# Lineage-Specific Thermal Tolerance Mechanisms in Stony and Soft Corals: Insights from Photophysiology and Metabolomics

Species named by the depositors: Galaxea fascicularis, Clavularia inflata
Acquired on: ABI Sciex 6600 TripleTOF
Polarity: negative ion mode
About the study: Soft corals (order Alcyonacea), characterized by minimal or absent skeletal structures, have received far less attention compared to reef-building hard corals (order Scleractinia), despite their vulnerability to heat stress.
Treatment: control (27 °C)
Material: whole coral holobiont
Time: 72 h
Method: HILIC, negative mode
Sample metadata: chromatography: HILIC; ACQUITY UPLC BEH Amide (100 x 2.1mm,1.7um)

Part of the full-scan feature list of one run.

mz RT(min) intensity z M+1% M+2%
337.9055 5.88 4.1e3 - - -
772.3859 5.88 3.4e3 1 49 -
194.9053 5.88 2.3e3 - - -
401.1292 5.89 8.5e3 - - -
335.0604 5.89 4.0e3 - - -
299.0670 5.89 3.5e3 - - -
264.9250 5.89 2.9e3 - - -
359.2299 5.89 2.7e3 - - -
222.9148 5.89 2.6e3 - - -
180.0275 5.89 2.4e3 - - -
122.9675 5.90 8.2e3 - - -
423.1096 5.90 5.5e3 - - -
240.9642 5.90 4.2e3 - - -
166.9570 5.90 3.4e3 - - -
294.9038 5.91 3.1e4 - - -
228.9319 5.91 2.8e4 - - -
400.8681 5.91 2.6e4 - - -
334.8959 5.91 1.9e4 - - -
416.8981 5.91 1.7e4 - - -
440.8599 5.91 1.3e4 - - -
506.8315 5.91 1.1e4 - - -
824.7253 5.91 9.0e3 - - -
546.8234 5.91 7.0e3 - - -
718.7630 5.91 6.5e3 - - -
930.6901 5.91 5.6e3 - - -
840.7538 5.91 4.9e3 - - -
272.9211 5.91 4.2e3 - - -
256.9952 5.91 3.2e3 - - -
322.9673 5.91 3.2e3 - - -
100.9858 5.91 2.6e3 - - -
306.9890 5.91 2.5e3 - - -
310.9350 5.92 3.3e4 - - -
376.9069 5.92 2.8e4 - - -
458.9087 5.92 2.6e4 - - -
498.9004 5.92 1.7e4 1 16 -
482.8697 5.92 1.7e4 - - -
164.9780 5.92 1.7e4 - - -
612.7951 5.92 1.2e4 - - -
588.8344 5.92 1.1e4 - - -
522.8620 5.92 9.8e3 - - -
628.8291 5.92 7.1e3 - - -
776.8023 5.92 6.3e3 - - -
694.7982 5.92 6.1e3 - - -
882.7681 5.92 6.0e3 - - -
734.7903 5.92 4.1e3 - - -
338.9983 5.92 3.9e3 - - -
323.0200 5.92 3.8e3 - - -
988.7322 5.92 3.7e3 - - -
898.7978 5.92 3.5e3 - - -
421.0011 5.92 3.4e3 - - -
1094.6966 5.92 3.2e3 - - -
144.9756 5.92 2.9e3 - - -
241.0173 5.92 2.8e3 - - -
428.9839 5.92 2.7e3 - - -
444.9635 5.92 2.6e3 - - -
404.9706 5.92 2.4e3 - - -
540.9114 5.93 3.2e4 1 12 -
646.8769 5.93 2.0e4 - - -
580.9048 5.93 1.8e4 1 40 -
564.8729 5.93 1.7e4 - - -
604.8661 5.93 1.1e4 - - -
686.8694 5.93 1.1e4 - - -
752.8394 5.93 1.1e4 - - -
670.8368 5.93 9.9e3 - - -
470.9945 5.93 6.4e3 - - -
486.9714 5.93 5.9e3 - - -
405.0243 5.93 5.7e3 - - -
710.8284 5.93 5.5e3 - - -
792.8341 5.93 5.0e3 - - -
940.8085 5.93 4.5e3 - - -
816.7967 5.93 3.1e3 - - -
182.0125 5.93 2.9e3 - - -
176.9838 5.93 2.7e3 - - -
662.9077 5.94 2.5e4 1 56 -
728.8807 5.94 2.3e4 - - -
247.9845 5.94 1.3e4 - - -
850.8746 5.94 1.2e4 1 57 -
768.8711 5.94 1.1e4 1 55 -
834.8421 5.94 9.4e3 - - -
569.9324 5.94 9.2e3 - - -
649.1764 5.94 8.9e3 - - -
916.8450 5.94 8.5e3 - - -
724.9177 5.94 7.6e3 - - -
635.0002 5.94 7.4e3 - - -
716.9028 5.94 7.3e3 - - -
589.9276 5.94 5.4e3 - - -
245.9963 5.94 5.2e3 - - -
736.9008 5.94 5.0e3 - - -
1038.8385 5.94 4.3e3 - - -
874.8372 5.94 3.9e3 - - -
675.8982 5.94 3.5e3 - - -
810.8825 5.95 2.9e4 1 19 -
744.9120 5.95 2.6e4 - - -
745.9170 5.95 2.0e4 1 25 -
451.9812 5.95 1.6e4 - - -
283.0286 5.95 1.4e4 1 23 -
630.9340 5.95 1.3e4 - - -
577.9491 5.95 1.3e4 - - -
156.0273 5.95 1.2e4 - - -
998.8520 5.95 1.1e4 - - -
365.0315 5.95 1.0e4 1 15 -
932.8794 5.95 9.8e3 1 79 -
299.0059 5.95 9.1e3 - - -
142.9959 5.95 8.9e3 - - -
1080.8533 5.95 8.4e3 - - -
818.8995 5.95 7.6e3 - - -
683.9141 5.95 6.9e3 - - -
381.0079 5.95 6.4e3 - - -
536.9465 5.95 6.3e3 - - -
757.8992 5.95 4.8e3 - - -
746.4188 5.95 4.5e3 2 114 -
425.9969 5.95 3.9e3 - - -
508.0011 5.95 3.2e3 - - -
565.9668 5.96 2.7e4 - - -
892.8872 5.96 2.5e4 - - -
329.9867 5.96 2.3e4 - - -
651.9357 5.96 2.2e4 - - -
618.9503 5.96 2.2e4 - - -
712.9353 5.96 1.9e4 - - -
671.9333 5.96 1.5e4 - - -
610.9344 5.96 1.3e4 - - -
839.9049 5.96 9.5e3 - - -
552.9980 5.96 7.9e3 - - -
1014.8812 5.96 7.7e3 - - -
859.8993 5.96 7.0e3 - - -
589.9998 5.96 6.2e3 - - -
713.4350 5.96 5.7e3 - - -
1010.9443 5.96 5.5e3 - - -
568.9752 5.96 5.3e3 - - -
410.0011 5.96 4.3e3 - - -
692.9386 5.97 3.3e4 - - -
826.9129 5.97 3.2e4 - - -
753.9339 5.97 1.9e4 - - -
798.9075 5.97 9.3e3 - - -
599.4537 5.97 9.2e3 - - -
799.0080 5.97 7.9e3 - - -
650.9801 5.97 7.6e3 - - -
941.9069 5.97 7.0e3 - - -
1004.9031 5.97 6.6e3 - - -
787.4236 5.97 6.3e3 - - -
1068.8734 5.97 5.9e3 - - -
200.0539 5.97 4.9e3 - - -
881.4058 5.97 4.7e3 - - -
679.9722 5.97 4.3e3 - - -
974.8875 5.98 3.1e4 1 22 -
990.9181 5.98 3.0e4 - - -
1138.8950 5.98 2.7e4 1 38 -
910.9231 5.98 1.3e4 - - -
447.0328 5.98 1.2e4 1 28 -
951.4270 5.98 1.2e4 - - -
806.9166 5.98 1.2e4 - - -
847.9191 5.98 1.1e4 - - -
1015.8869 5.98 1.1e4 1 43 -
320.0335 5.98 9.4e3 - - -
765.9201 5.98 8.8e3 - - -
402.0350 5.98 7.3e3 - - -
463.0116 5.98 6.6e3 - - -
783.4540 5.98 6.5e3 - - -
1150.8771 5.98 6.1e3 - - -
795.4352 5.98 5.2e3 - - -
1076.8960 5.98 4.9e3 - - -
942.9961 5.99 3.2e4 1 49 -
794.9378 5.99 2.8e4 - - -
533.9836 5.99 2.6e4 1 23 -
835.9380 5.99 2.6e4 - - -
681.4585 5.99 2.4e4 - - -
1072.9220 5.99 2.3e4 - - -
876.9392 5.99 2.2e4 - - -
869.4234 5.99 1.7e4 2 140 -
1097.8994 5.99 1.5e4 - - -
921.9085 5.99 1.4e4 - - -
545.9716 5.99 1.3e4 - - -
992.4243 5.99 1.3e4 2 104 -
880.9046 5.99 1.2e4 - - -
958.9421 5.99 1.2e4 - - -
304.0579 5.99 1.0e4 - - -
963.4106 5.99 9.8e3 - - -
877.4406 5.99 9.3e3 - - -
968.4628 5.99 8.1e3 2 134 -
1127.4170 5.99 7.8e3 2 117 -
1096.8911 5.99 6.9e3 - - -
330.9897 5.99 6.8e3 - - -
1180.3976 5.99 6.7e3 - - -
1168.4167 5.99 5.7e3 - - -
1191.8838 5.99 5.5e3 - - -
922.4038 5.99 5.4e3 - - -
484.0390 5.99 5.2e3 - - -
672.0043 5.99 4.8e3 - - -
1011.9150 5.99 4.6e3 - - -
1035.8944 5.99 4.5e3 - - -
1064.9048 5.99 4.4e3 - - -
782.9544 6.00 3.2e4 - - -
729.9745 6.00 3.2e4 - - -
763.4614 6.00 3.1e4 - - -
1073.9295 6.00 3.0e4 1 30 -
751.4802 6.00 2.7e4 - - -
722.4590 6.00 2.7e4 2 48 -
792.4825 6.00 2.4e4 - - -
775.4426 6.00 2.4e4 - - -
816.4442 6.00 2.2e4 - - -
1130.9622 6.00 2.1e4 - - -
823.9570 6.00 2.1e4 - - -
857.4455 6.00 2.1e4 2 65 -
914.9826 6.00 2.0e4 - - -
833.4813 6.00 1.9e4 - - -
962.9078 6.00 1.8e4 1 32 -
1003.9084 6.00 1.7e4 - - -
770.9754 6.00 1.6e4 - - -
1102.9515 6.00 1.6e4 - - -
648.4728 6.00 1.4e4 - - -
734.4405 6.00 1.3e4 - - -
874.4848 6.00 1.2e4 - - -
811.9745 6.00 1.1e4 - - -
864.9553 6.00 1.1e4 - - -
701.4527 6.00 1.1e4 - - -
1033.4303 6.00 9.8e3 - - -
1143.9536 6.00 9.3e3 - - -
915.4914 6.00 9.1e3 - - -
648.0439 6.00 7.7e3 - - -
693.4400 6.00 7.3e3 - - -
607.4700 6.00 7.1e3 - - -
999.9379 6.00 6.5e3 - - -
893.8911 6.00 5.8e3 - - -
619.0148 6.00 5.8e3 - - -
222.3171 6.00 5.5e3 - - -
545.0148 6.00 5.4e3 - - -
1023.9130 6.00 5.1e3 - - -
814.9815 6.00 5.1e3 - - -
865.4627 6.00 4.8e3 - - -
676.9877 6.00 4.7e3 - - -
1025.0039 6.00 4.6e3 - - -
754.9623 6.00 4.3e3 - - -
845.4641 6.01 3.2e4 - - -
804.4609 6.01 3.0e4 2 54 -
669.4783 6.01 2.9e4 2 59 -
1125.0534 6.01 2.9e4 - - -
1020.9500 6.01 2.6e4 - - -
1061.9546 6.01 2.4e4 - - -
628.4741 6.01 2.3e4 - - -
886.4637 6.01 2.1e4 2 59 -
980.4526 6.01 2.0e4 - - -
927.4663 6.01 2.0e4 - - -
898.4442 6.01 1.8e4 - - -
955.9865 6.01 1.8e4 - - -
939.4455 6.01 1.8e4 2 70 -
1155.9332 6.01 1.7e4 - - -
1044.9123 6.01 1.7e4 - - -
140.5760 6.01 1.5e4 - - -
673.0252 6.01 1.5e4 - - -
1085.9150 6.01 1.4e4 - - -
1154.9214 6.01 1.3e4 - - -
1097.8813 6.01 1.3e4 - - -
1167.9143 6.01 1.3e4 - - -
710.9728 6.01 1.1e4 - - -
929.9248 6.01 1.1e4 - - -
888.9211 6.01 1.1e4 - - -
1037.9898 6.01 1.0e4 - - -
780.4952 6.01 9.9e3 2 145 -
553.9922 6.01 9.0e3 - - -
836.4400 6.01 8.9e3 - - -
1103.4553 6.01 8.6e3 - - -
821.5030 6.01 8.1e3 - - -
385.7984 6.01 8.0e3 - - -
958.9275 6.01 7.9e3 - - -
1062.4528 6.01 7.9e3 - - -
828.9267 6.01 6.6e3 - - -
982.9026 6.01 6.5e3 - - -
566.0417 6.01 6.5e3 - - -
650.9724 6.01 5.7e3 - - -
467.5380 6.01 5.1e3 - - -
492.0052 6.01 4.8e3 - - -
327.9991 6.01 4.8e3 - - -
343.9228 6.01 4.7e3 - - -
631.0208 6.01 4.2e3 - - -
619.4541 6.01 4.1e3 - - -
627.0186 6.01 4.0e3 - - -
711.9949 6.01 3.9e3 - - -
889.4224 6.01 3.9e3 - - -
608.9684 6.01 3.7e3 - - -
546.4736 6.01 3.5e3 - - -
635.9897 6.03 1.2e4 - - -
917.9387 6.03 1.2e4 - - -
905.9858 6.03 1.1e4 - - -
742.4553 6.03 1.1e4 - - -
739.4982 6.03 1.1e4 - - -
689.4724 6.03 1.0e4 - - -
594.9829 6.03 1.0e4 - - -
898.9361 6.03 9.8e3 - - -
970.9204 6.03 9.7e3 - - -
587.4725 6.03 9.2e3 - - -
1045.4205 6.03 7.3e3 - - -
903.5110 6.03 7.0e3 - - -
1024.9845 6.03 6.0e3 - - -
1184.9597 6.03 5.8e3 - - -
1004.4132 6.03 5.7e3 - - -
524.9638 6.03 5.3e3 - - -
373.0101 6.03 5.0e3 - - -
291.0081 6.03 4.6e3 - - -
672.9602 6.03 3.3e3 - - -
910.4263 6.04 1.4e4 - - -
640.9531 6.04 9.5e3 - - -
610.9294 6.04 7.4e3 - - -
1011.9343 6.04 6.3e3 - - -
529.0344 6.04 5.9e3 - - -
754.4375 6.04 5.3e3 - - -
652.4363 6.04 4.5e3 - - -
1057.3881 6.04 4.5e3 - - -
611.0387 6.04 3.9e3 - - -
577.0592 6.05 7.4e3 - - -
473.0714 6.05 5.6e3 - - -
182.0125 6.05 3.9e3 - - -
810.8836 6.06 2.2e4 - - -
768.8752 6.06 8.6e3 - - -
635.0012 6.06 8.3e3 - - -
309.0676 6.06 5.6e3 - - -
420.9989 6.06 3.5e3 - - -
540.9116 6.07 3.3e4 - - -
580.9033 6.07 2.2e4 1 22 -
646.8768 6.07 1.9e4 - - -
413.0513 6.07 1.4e4 - - -
686.8691 6.07 1.0e4 - - -
834.8421 6.07 9.2e3 - - -
391.0710 6.07 8.7e3 - - -
661.0383 6.07 7.1e3 - - -
752.8396 6.07 7.0e3 - - -
495.0550 6.07 6.9e3 - - -
601.0179 6.07 4.7e3 - - -
405.0212 6.07 4.6e3 - - -
287.9772 6.07 4.6e3 - - -
579.0372 6.07 4.4e3 - - -
792.8259 6.07 3.6e3 - - -
323.0212 6.07 3.5e3 - - -
284.0294 6.07 2.6e3 - - -
535.0484 6.07 2.4e3 - - -
458.9078 6.08 2.9e4 - - -
498.9005 6.08 1.7e4 - - -
249.0456 6.08 1.2e4 1 11 -
588.8348 6.08 9.5e3 - - -
604.8663 6.08 8.8e3 - - -
522.8630 6.08 8.8e3 - - -
670.8393 6.08 8.5e3 - - -
628.8267 6.08 5.1e3 - - -
734.7916 6.08 4.1e3 - - -
694.7966 6.08 4.1e3 - - -
453.0422 6.08 3.6e3 - - -
338.9961 6.08 3.1e3 - - -
800.7615 6.08 2.4e3 - - -
310.9347 6.09 3.3e4 1 4 -
376.9061 6.09 2.8e4 - - -
416.8983 6.09 1.7e4 - - -
482.8694 6.09 1.5e4 - - -
612.7950 6.09 1.2e4 - - -
506.8312 6.09 1.2e4 - - -
331.0491 6.09 8.7e3 - - -
824.7222 6.09 8.1e3 - - -
546.8231 6.09 6.8e3 - - -
371.0409 6.09 6.5e3 - - -
437.0135 6.09 5.9e3 - - -
718.7617 6.09 5.0e3 - - -
930.6840 6.09 4.4e3 - - -
519.0175 6.09 4.2e3 - - -
882.7664 6.09 3.6e3 - - -
652.7910 6.09 3.5e3 - - -
477.0054 6.09 3.5e3 - - -
840.7547 6.09 3.0e3 - - -
988.7294 6.09 2.5e3 - - -
1094.6955 6.09 2.5e3 - - -
176.9835 6.09 2.5e3 - - -
228.9316 6.10 3.1e4 - - -
400.8673 6.10 2.4e4 - - -
334.8959 6.10 2.2e4 - - -
440.8599 6.10 1.2e4 - - -
289.0385 6.10 8.4e3 1 9 -
355.0101 6.10 6.6e3 - - -
506.2764 6.10 5.0e3 - - -
395.0027 6.10 4.7e3 - - -
460.9727 6.10 3.8e3 - - -
418.9631 6.10 3.6e3 - - -
1035.5439 6.10 3.2e3 - - -
322.9669 6.10 3.1e3 - - -
542.9780 6.10 3.1e3 - - -
500.9661 6.10 3.0e3 - - -
566.9359 6.10 2.9e3 - - -
524.9261 6.10 2.6e3 - - -
273.0075 6.11 1.1e4 1 8 -
207.0357 6.11 9.6e3 - - -
122.9673 6.11 7.9e3 - - -
378.9712 6.11 6.3e3 - - -
313.0000 6.11 6.2e3 - - -
240.9638 6.11 4.0e3 - - -
272.9208 6.11 3.6e3 - - -
484.9344 6.11 3.2e3 - - -
60.0174 6.11 2.8e3 - - -
162.9594 6.11 2.5e3 - - -
100.9854 6.11 2.4e3 - - -
306.9887 6.11 2.3e3 - - -
258.1818 6.12 3.2e3 - - -
256.9950 6.12 2.3e3 - - -
264.9248 6.12 2.3e3 - - -
584.3062 6.13 5.7e3 2 56 -
